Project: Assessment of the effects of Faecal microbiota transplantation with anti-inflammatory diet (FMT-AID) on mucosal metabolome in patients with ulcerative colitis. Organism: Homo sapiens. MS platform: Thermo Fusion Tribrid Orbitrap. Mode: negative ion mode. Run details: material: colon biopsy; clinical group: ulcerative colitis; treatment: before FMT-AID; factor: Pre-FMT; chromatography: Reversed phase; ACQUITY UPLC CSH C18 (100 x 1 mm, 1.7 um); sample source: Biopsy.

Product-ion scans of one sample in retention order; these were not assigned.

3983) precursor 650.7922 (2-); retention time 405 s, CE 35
72.309 / 3; 73.040 / 2; 96.009 / 3; 97.040 / 2; 113.071 / 4; 115.051 / 19; 128.035 / 21; 145.061 / 6; 145.097 / 7; 180.102 / 4; 181.097 / 7; 212.139 / 6; 224.139 / 4; 256.129 / 13; 339.166 / 5; 641.783 / 25; 642.281 / 3; 650.788 / 100

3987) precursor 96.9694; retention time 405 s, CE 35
78.958 / 100; 79.957 / 95

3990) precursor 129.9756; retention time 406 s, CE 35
50.025 / 6; 61.988 / 100; 66.894 / 6; 88.040 / 14; 99.925 / 7

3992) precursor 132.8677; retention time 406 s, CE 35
99.925 / 14; 100.933 / 57; 102.931 / 15; 115.920 / 100; 132.867 / 45

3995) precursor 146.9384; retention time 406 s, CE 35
61.988 / 100; 100.933 / 5; 102.931 / 13; 102.937 / 5

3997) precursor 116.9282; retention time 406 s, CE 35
99.925 / 100; 100.925 / 4; 116.928 / 88

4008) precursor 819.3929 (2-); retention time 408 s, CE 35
64.620 / 5; 75.681 / 5; 81.609 / 5; 86.591 / 5; 127.051 / 10; 128.034 / 100; 129.038 / 7; 145.097 / 30; 155.075 / 5; 167.045 / 6; 173.467 / 22; 196.072 / 5; 212.139 / 49; 256.129 / 75; 257.132 / 9; 510.734 / 5; 819.389 / 76; 915.127 / 5

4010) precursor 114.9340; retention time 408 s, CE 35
57.626 / 7; 66.802 / 8; 77.379 / 7; 78.832 / 7; 86.394 / 7; 96.123 / 7; 97.931 / 100; 100.532 / 7; 113.226 / 8; 114.933 / 96

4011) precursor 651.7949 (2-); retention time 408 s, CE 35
73.040 / 6; 78.958 / 8; 96.969 / 9; 113.071 / 6; 115.051 / 25; 128.035 / 25; 134.046 / 10; 145.061 / 6; 145.097 / 7; 173.464 / 7; 180.102 / 7; 181.097 / 8; 211.000 / 8; 256.129 / 16; 339.166 / 6; 642.284 / 12; 642.785 / 23; 651.790 / 100

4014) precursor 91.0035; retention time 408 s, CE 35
50.363 / 92; 58.902 / 97; 59.877 / 82; 60.406 / 90; 63.048 / 79; 71.236 / 100; 74.505 / 97; 78.641 / 90

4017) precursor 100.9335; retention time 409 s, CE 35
59.685 / 100; 59.719 / 84; 69.896 / 97; 73.279 / 90; 73.414 / 79; 75.347 / 85; 79.432 / 87; 80.914 / 83; 82.661 / 97

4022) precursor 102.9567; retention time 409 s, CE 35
64.034 / 84; 95.868 / 88; 99.982 / 96; 102.956 / 100

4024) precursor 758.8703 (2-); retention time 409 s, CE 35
54.854 / 6; 115.461 / 6; 124.817 / 6; 128.035 / 66; 145.097 / 23; 167.045 / 6; 173.469 / 36; 184.108 / 9; 212.139 / 23; 256.129 / 36; 410.193 / 7; 484.915 / 6; 604.533 / 6; 663.328 / 10; 736.853 / 10; 749.859 / 8; 758.865 / 100; 1195.999 / 6

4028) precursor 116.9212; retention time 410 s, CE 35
99.925 / 100; 100.925 / 4

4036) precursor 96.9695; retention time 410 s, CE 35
78.958 / 100; 79.957 / 90

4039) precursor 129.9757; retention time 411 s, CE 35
61.988 / 100; 88.040 / 17; 95.896 / 5; 117.079 / 5

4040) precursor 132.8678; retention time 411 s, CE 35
96.969 / 8; 99.925 / 15; 100.933 / 56; 102.931 / 19; 115.920 / 100; 132.867 / 60

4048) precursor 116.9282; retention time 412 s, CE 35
99.925 / 100; 100.925 / 4; 116.928 / 98

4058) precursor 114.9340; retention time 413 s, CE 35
76.080 / 7; 79.903 / 7; 97.931 / 100; 114.933 / 77

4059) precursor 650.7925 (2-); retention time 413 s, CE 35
78.958 / 6; 96.969 / 6; 115.050 / 13; 128.035 / 21; 145.061 / 9; 145.097 / 5; 173.463 / 6; 173.472 / 8; 174.955 / 7; 181.097 / 5; 210.999 / 5; 256.129 / 13; 339.166 / 5; 384.082 / 4; 641.784 / 22; 650.789 / 100; 775.474 / 4; 816.181 / 4

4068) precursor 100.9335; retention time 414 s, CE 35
60.030 / 81; 65.920 / 88; 84.970 / 100

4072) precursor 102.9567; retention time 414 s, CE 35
54.286 / 72; 61.849 / 66; 66.880 / 68; 69.713 / 100; 78.129 / 73; 80.924 / 82; 81.176 / 74; 99.336 / 72

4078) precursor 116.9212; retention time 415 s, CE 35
99.925 / 100

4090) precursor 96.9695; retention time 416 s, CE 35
78.958 / 100; 79.957 / 84

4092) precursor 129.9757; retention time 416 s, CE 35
61.988 / 100; 62.338 / 5; 70.590 / 5; 85.544 / 5; 88.040 / 9; 101.942 / 5; 113.765 / 6

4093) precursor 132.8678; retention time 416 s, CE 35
78.958 / 5; 99.925 / 18; 100.925 / 7; 100.933 / 51; 102.931 / 12; 115.920 / 100; 132.867 / 56

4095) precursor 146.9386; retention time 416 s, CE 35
61.988 / 100; 102.931 / 17; 102.937 / 5

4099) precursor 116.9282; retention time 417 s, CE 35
99.925 / 100; 100.925 / 5; 116.928 / 94

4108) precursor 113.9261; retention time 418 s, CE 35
62.450 / 16; 67.407 / 17; 78.489 / 17; 84.493 / 21; 97.931 / 100; 113.925 / 69

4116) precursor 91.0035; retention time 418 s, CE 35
54.664 / 94; 55.371 / 92; 78.282 / 100; 85.352 / 90

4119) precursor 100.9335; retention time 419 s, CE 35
54.876 / 94; 56.995 / 96; 61.272 / 100; 93.733 / 97

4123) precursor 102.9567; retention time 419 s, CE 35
50.384 / 92; 51.408 / 87; 59.234 / 89; 63.853 / 100; 79.327 / 90; 83.447 / 82; 92.756 / 94; 93.354 / 84

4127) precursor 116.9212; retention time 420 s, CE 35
99.925 / 100

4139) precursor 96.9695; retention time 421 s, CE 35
78.958 / 100; 79.957 / 89

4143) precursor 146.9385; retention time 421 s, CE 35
61.988 / 100; 100.925 / 6; 102.931 / 14; 102.948 / 4

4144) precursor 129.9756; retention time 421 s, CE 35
53.548 / 6; 61.988 / 100; 80.659 / 7; 85.399 / 6; 86.777 / 7; 88.040 / 16; 106.499 / 7; 108.588 / 7

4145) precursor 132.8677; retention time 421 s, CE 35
78.959 / 4; 96.969 / 5; 99.925 / 19; 100.933 / 65; 102.931 / 16; 115.920 / 100; 132.867 / 40

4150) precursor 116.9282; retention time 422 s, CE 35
99.925 / 100; 116.928 / 82

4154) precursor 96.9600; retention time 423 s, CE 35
78.958 / 40; 79.957 / 37; 96.959 / 100

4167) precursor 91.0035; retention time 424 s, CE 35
50.694 / 87; 63.899 / 91; 65.990 / 78; 70.110 / 78; 74.003 / 81; 74.237 / 100; 74.239 / 81

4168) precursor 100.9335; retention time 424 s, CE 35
64.507 / 96; 66.409 / 95; 73.991 / 100; 85.341 / 100

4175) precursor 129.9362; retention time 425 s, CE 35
61.988 / 100; 87.003 / 7; 88.040 / 14

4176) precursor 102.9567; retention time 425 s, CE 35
50.809 / 79; 51.249 / 91; 52.653 / 100; 52.886 / 99; 55.470 / 100; 57.406 / 87; 62.274 / 85; 71.628 / 86; 85.737 / 81

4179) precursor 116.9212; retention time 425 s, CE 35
99.925 / 100; 100.925 / 5

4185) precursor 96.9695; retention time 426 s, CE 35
78.958 / 100; 79.957 / 82

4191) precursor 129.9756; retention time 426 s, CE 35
56.966 / 5; 61.988 / 100; 68.070 / 6; 88.040 / 13; 111.080 / 6

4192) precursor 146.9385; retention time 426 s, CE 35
61.988 / 100; 102.931 / 18

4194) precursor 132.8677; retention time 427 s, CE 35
99.925 / 16; 100.933 / 58; 102.931 / 14; 115.003 / 5; 115.920 / 100; 132.867 / 45

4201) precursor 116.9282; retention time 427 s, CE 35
99.925 / 100; 100.925 / 4; 116.928 / 98

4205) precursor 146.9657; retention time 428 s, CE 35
61.988 / 100; 89.024 / 4; 100.933 / 6; 102.931 / 15; 102.937 / 4; 146.965 / 5

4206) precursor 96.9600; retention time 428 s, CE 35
78.958 / 42; 79.957 / 35; 96.959 / 100

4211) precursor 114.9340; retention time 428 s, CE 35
83.445 / 7; 96.662 / 9; 97.931 / 100; 98.799 / 6; 114.933 / 77

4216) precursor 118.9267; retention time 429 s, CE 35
94.906 / 13; 94.925 / 10; 101.923 / 80; 118.926 / 100

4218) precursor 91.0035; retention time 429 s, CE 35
51.642 / 81; 64.125 / 88; 81.618 / 100; 84.058 / 90

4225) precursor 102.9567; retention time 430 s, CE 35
51.261 / 98; 53.552 / 97; 53.930 / 95; 62.760 / 91; 63.410 / 98; 67.896 / 100; 74.503 / 97; 74.961 / 96; 80.689 / 91; 89.467 / 96; 97.753 / 95

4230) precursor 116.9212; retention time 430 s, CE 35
99.925 / 100; 100.925 / 5

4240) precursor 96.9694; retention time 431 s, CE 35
78.958 / 100; 79.957 / 96

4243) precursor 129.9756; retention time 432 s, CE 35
54.107 / 5; 61.988 / 100; 62.779 / 6; 67.421 / 6; 72.758 / 5; 88.040 / 19; 114.594 / 6; 117.771 / 5

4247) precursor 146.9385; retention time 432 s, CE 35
61.988 / 100; 100.925 / 4; 102.931 / 21

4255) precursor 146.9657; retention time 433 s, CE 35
61.988 / 100; 100.925 / 5; 102.931 / 16; 102.937 / 5

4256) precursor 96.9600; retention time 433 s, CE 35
78.958 / 47; 79.957 / 36; 96.959 / 100

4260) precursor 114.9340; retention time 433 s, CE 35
81.924 / 7; 97.931 / 100; 98.077 / 7; 114.933 / 99

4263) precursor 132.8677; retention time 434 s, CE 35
99.925 / 17; 100.933 / 61; 102.931 / 19; 115.920 / 100; 132.867 / 33

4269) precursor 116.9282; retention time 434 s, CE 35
99.925 / 100; 116.928 / 85

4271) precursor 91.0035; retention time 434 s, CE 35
53.845 / 100; 57.880 / 85; 66.853 / 83; 67.315 / 92; 81.932 / 89; 88.619 / 93

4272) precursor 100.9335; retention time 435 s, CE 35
51.499 / 80; 51.805 / 98; 53.838 / 85; 57.217 / 79; 57.666 / 85; 61.531 / 81; 70.376 / 79; 73.228 / 89; 81.484 / 83; 98.427 / 88; 100.933 / 100

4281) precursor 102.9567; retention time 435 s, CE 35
52.590 / 86; 52.984 / 89; 60.196 / 86; 63.914 / 90; 65.271 / 94; 71.376 / 94; 79.092 / 100; 80.588 / 90

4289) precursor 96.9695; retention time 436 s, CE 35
78.958 / 100; 79.957 / 86

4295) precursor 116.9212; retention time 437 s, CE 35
99.925 / 100; 100.925 / 4

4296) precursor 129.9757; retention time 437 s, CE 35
61.988 / 100; 67.905 / 6; 69.919 / 6; 77.089 / 5; 88.040 / 9; 101.031 / 6; 117.115 / 5

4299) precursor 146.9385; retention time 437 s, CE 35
61.988 / 100; 100.925 / 6; 102.931 / 19; 102.948 / 4

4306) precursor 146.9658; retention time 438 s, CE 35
61.988 / 100; 89.024 / 4; 102.931 / 17; 146.965 / 4

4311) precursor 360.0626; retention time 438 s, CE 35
58.898 / 16; 61.988 / 100; 78.958 / 19; 82.057 / 17; 123.020 / 19; 245.858 / 20; 263.868 / 34; 271.790 / 20; 284.824 / 19; 290.348 / 18

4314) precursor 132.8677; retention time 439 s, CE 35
78.958 / 5; 99.925 / 14; 100.933 / 59; 102.931 / 16; 102.937 / 6; 115.920 / 100; 132.867 / 32
